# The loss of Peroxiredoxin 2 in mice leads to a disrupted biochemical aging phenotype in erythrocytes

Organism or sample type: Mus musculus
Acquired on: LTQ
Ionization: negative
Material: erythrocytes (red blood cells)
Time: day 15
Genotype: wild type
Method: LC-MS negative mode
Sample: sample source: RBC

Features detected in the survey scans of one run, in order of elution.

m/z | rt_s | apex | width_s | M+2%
829.6 | 352 | 4.4e3 | 5 | -
413.0 | 352 | 3.2e3 | 4 | -
797.4 | 352 | 3.0e3 | 3 | -
233.3 | 352 | 8.8e3 | 6 | -
666.4 | 352 | 7.0e3 | 3 | -
852.3 | 352 | 6.7e3 | 4 | -
392.3 | 352 | 6.4e3 | 3 | -
366.7 | 352 | 5.6e3 | 3 | -
310.4 | 352 | 5.4e3 | 3 | -
903.8 | 352 | 5.0e3 | 5 | -
637.8 | 352 | 3.9e3 | 4 | -
816.2 | 352 | 3.4e3 | 4 | -
401.3 | 352 | 1.1e4 | 6 | -
885.9 | 352 | 1.1e4 | 7 | -
847.6 | 352 | 6.9e3 | 2 | -
692.9 | 352 | 6.3e3 | 4 | -
544.2 | 352 | 3.8e3 | 5 | -
815.6 | 352 | 3.7e3 | 7 | -
426.6 | 352 | 2.9e3 | 4 | -
588.5 | 352 | 2.4e3 | 6 | -
629.5 | 352 | 2.1e3 | 3 | -
933.5 | 352 | 2.0e3 | 3 | -
495.7 | 352 | 1.9e3 | 4 | -
885.2 | 353 | 1.1e4 | 3 | -
348.5 | 353 | 7.3e3 | 3 | -
436.5 | 353 | 6.7e3 | 3 | -
144.4 | 353 | 6.1e3 | 3 | -
375.2 | 353 | 5.5e3 | 10 | -
841.9 | 353 | 5.3e3 | 2 | -
463.8 | 353 | 5.1e3 | 5 | -
379.4 | 353 | 4.6e3 | 2 | -
624.6 | 353 | 4.2e3 | 7 | -
474.6 | 353 | 4.2e3 | 5 | -
376.4 | 353 | 3.0e3 | 7 | -
292.3 | 353 | 2.8e3 | 3 | -
494.4 | 353 | 2.7e3 | 4 | -
524.7 | 353 | 7.9e3 | 2 | -
647.8 | 353 | 7.6e3 | 6 | -
412.0 | 353 | 5.7e3 | 2 | -
244.3 | 353 | 5.6e3 | 9 | -
614.8 | 353 | 4.0e3 | 5 | -
380.3 | 353 | 3.9e3 | 3 | -
496.8 | 353 | 3.1e3 | 3 | -
543.2 | 353 | 2.9e3 | 5 | -
252.7 | 354 | 1.2e4 | 5 | -
794.4 | 354 | 1.2e4 | 10 | -
746.4 | 354 | 9.1e3 | 11 | -
397.3 | 354 | 8.1e3 | 6 | -
859.2 | 354 | 8.0e3 | 5 | -
818.6 | 354 | 5.3e3 | 6 | -
463.1 | 354 | 4.8e3 | 3 | -
412.4 | 354 | 4.7e3 | 8 | -
413.3 | 354 | 4.6e3 | 5 | -
336.4 | 354 | 3.4e3 | 6 | -
899.6 | 354 | 3.0e3 | 5 | -
556.0 | 354 | 8.4e3 | 3 | -
902.6 | 354 | 7.9e3 | 5 | -
464.4 | 354 | 7.8e3 | 2 | -
374.3 | 354 | 6.0e3 | 9 | -
216.3 | 354 | 4.0e3 | 4 | -
782.2 | 354 | 3.1e3 | 2 | -
533.6 | 354 | 2.9e3 | 3 | -
847.3 | 355 | 1.2e4 | 2 | -
677.9 | 355 | 9.4e3 | 5 | -
408.7 | 355 | 6.0e3 | 6 | -
497.2 | 355 | 4.8e3 | 3 | -
780.7 | 355 | 4.3e3 | 4 | -
441.4 | 355 | 3.6e3 | 9 | -
669.5 | 355 | 3.5e3 | 5 | -
428.8 | 355 | 3.1e3 | 3 | -
455.2 | 355 | 2.9e3 | 2 | -
707.2 | 355 | 2.7e3 | 3 | -
870.2 | 355 | 9.7e3 | 11 | -
888.6 | 355 | 9.1e3 | 2 | -
690.0 | 355 | 6.9e3 | 3 | -
341.3 | 355 | 6.8e3 | 18 | -
889.2 | 355 | 6.7e3 | 17 | -
357.2 | 355 | 6.0e3 | 3 | -
127.2 | 355 | 6.0e3 | 22 | -
456.4 | 355 | 4.1e3 | 4 | -
386.6 | 355 | 4.0e3 | 6 | -
693.3 | 355 | 3.3e3 | 5 | -
891.0 | 355 | 2.5e3 | 2 | -
140.3 | 355 | 2.2e3 | 6 | -
307.5 | 355 | 1.9e3 | 2 | -
372.8 | 355 | 8.4e3 | 9 | -
807.5 | 355 | 7.8e3 | 4 | -
845.3 | 355 | 7.1e3 | 11 | -
779.8 | 355 | 6.4e3 | 5 | -
374.8 | 355 | 5.7e3 | 2 | -
438.4 | 355 | 5.0e3 | 3 | -
694.8 | 355 | 4.0e3 | 2 | -
802.8 | 355 | 3.8e3 | 3 | -
904.9 | 355 | 3.6e3 | 3 | -
384.9 | 355 | 3.5e3 | 3 | -
449.5 | 355 | 3.2e3 | 6 | -
274.5 | 355 | 3.0e3 | 3 | -
655.4 | 355 | 2.9e3 | 3 | -
224.2 | 355 | 1.7e3 | 4 | -
177.2 | 356 | 6.4e3 | 25 | -
462.4 | 356 | 6.2e3 | 3 | -
170.3 | 356 | 4.4e3 | 21 | -
457.3 | 356 | 3.0e3 | 11 | -
440.4 | 356 | 2.6e3 | 3 | -
464.6 | 356 | 8.2e3 | 4 | -
678.6 | 356 | 6.6e3 | 6 | -
842.2 | 356 | 5.9e3 | 8 | -
583.3 | 356 | 4.2e3 | 4 | -
218.2 | 356 | 2.8e3 | 4 | -
696.6 | 356 | 2.8e3 | 3 | -
631.1 | 356 | 2.1e3 | 3 | -
483.3 | 356 | 1.9e3 | 2 | -
638.6 | 357 | 1.3e4 | 17 | -
690.8 | 357 | 6.7e3 | 10 | -
863.3 | 357 | 6.3e3 | 3 | -
251.3 | 357 | 5.7e3 | 14 | -
854.4 | 357 | 4.4e3 | 3 | -
824.3 | 357 | 3.5e3 | 3 | -
732.8 | 357 | 3.0e3 | 4 | -
593.9 | 357 | 2.8e3 | 3 | -
238.2 | 357 | 2.8e3 | 3 | -
533.3 | 357 | 2.0e3 | 3 | -
475.4 | 357 | 1.2e4 | 12 | -
377.4 | 357 | 6.7e3 | 2 | -
836.9 | 357 | 6.7e3 | 5 | -
902.7 | 357 | 6.5e3 | 3 | -
779.5 | 357 | 6.5e3 | 6 | -
270.5 | 357 | 5.8e3 | 9 | -
421.5 | 357 | 5.6e3 | 3 | -
567.6 | 357 | 5.6e3 | 17 | -
841.8 | 357 | 5.0e3 | 3 | -
816.5 | 357 | 4.7e3 | 2 | -
798.6 | 357 | 4.5e3 | 10 | -
466.5 | 357 | 4.1e3 | 6 | -
704.3 | 357 | 3.7e3 | 4 | -
702.1 | 357 | 3.4e3 | 4 | -
882.2 | 357 | 2.1e3 | 2 | -
119.1 | 357 | 1.1e4 | 39 | -
507.6 | 357 | 9.3e3 | 14 | -
397.6 | 357 | 8.2e3 | 7 | -
812.4 | 357 | 8.1e3 | 8 | -
162.2 | 357 | 7.3e3 | 26 | -
337.4 | 357 | 7.0e3 | 2 | -
120.2 | 357 | 5.7e3 | 9 | -
338.5 | 357 | 5.4e3 | 5 | -
705.9 | 357 | 4.3e3 | 7 | -
563.6 | 357 | 3.5e3 | 6 | -
578.4 | 357 | 3.3e3 | 3 | -
407.5 | 358 | 9.1e3 | 6 | -
595.8 | 358 | 8.2e3 | 3 | -
310.4 | 358 | 4.6e3 | 10 | -
843.3 | 358 | 4.1e3 | 8 | -
355.7 | 358 | 3.8e3 | 4 | -
610.0 | 358 | 2.1e3 | 4 | -
780.4 | 358 | 5.9e3 | 6 | -
840.5 | 358 | 4.6e3 | 9 | -
240.3 | 358 | 4.0e3 | 11 | -
194.2 | 358 | 3.9e3 | 7 | -
486.9 | 358 | 3.3e3 | 5 | -
918.2 | 358 | 2.8e3 | 3 | -
467.2 | 358 | 2.7e3 | 3 | -
844.3 | 359 | 7.7e3 | 6 | -
262.4 | 359 | 5.9e3 | 5 | -
641.5 | 359 | 3.5e3 | 6 | -
811.6 | 359 | 3.3e3 | 4 | -
436.6 | 359 | 2.5e3 | 4 | -
306.3 | 359 | 1.8e3 | 3 | -
566.6 | 359 | 1.1e4 | 22 | -
663.7 | 359 | 7.7e3 | 22 | -
903.8 | 359 | 6.5e3 | 10 | -
419.4 | 359 | 6.3e3 | 7 | -
679.8 | 359 | 5.5e3 | 3 | -
188.2 | 359 | 5.5e3 | 18 | -
677.6 | 359 | 5.5e3 | 7 | -
360.4 | 359 | 5.1e3 | 5 | -
640.6 | 359 | 4.7e3 | 11 | -
693.7 | 359 | 4.3e3 | 8 | -
275.1 | 359 | 4.1e3 | 6 | -
714.6 | 359 | 2.4e3 | 6 | -
655.4 | 359 | 2.3e3 | 8 | -
591.6 | 359 | 2.0e3 | 3 | -
401.1 | 360 | 7.3e3 | 5 | -
678.0 | 360 | 5.9e3 | 8 | -
878.5 | 360 | 5.8e3 | 8 | -
363.3 | 360 | 4.4e3 | 3 | -
356.8 | 360 | 4.4e3 | 6 | -
682.6 | 360 | 3.8e3 | 3 | -
385.6 | 360 | 2.8e3 | 3 | -
238.3 | 360 | 2.5e3 | 3 | -
307.3 | 360 | 2.3e3 | 6 | -
314.3 | 360 | 1.1e4 | 5 | -
501.0 | 360 | 8.9e3 | 2 | -
400.7 | 360 | 7.1e3 | 4 | -
540.8 | 360 | 6.8e3 | 3 | -
665.8 | 360 | 6.6e3 | 6 | -
499.5 | 360 | 5.6e3 | 3 | -
280.6 | 360 | 5.5e3 | 8 | -
813.5 | 360 | 5.1e3 | 7 | -
733.6 | 360 | 5.0e3 | 3 | -
399.9 | 360 | 4.6e3 | 4 | -
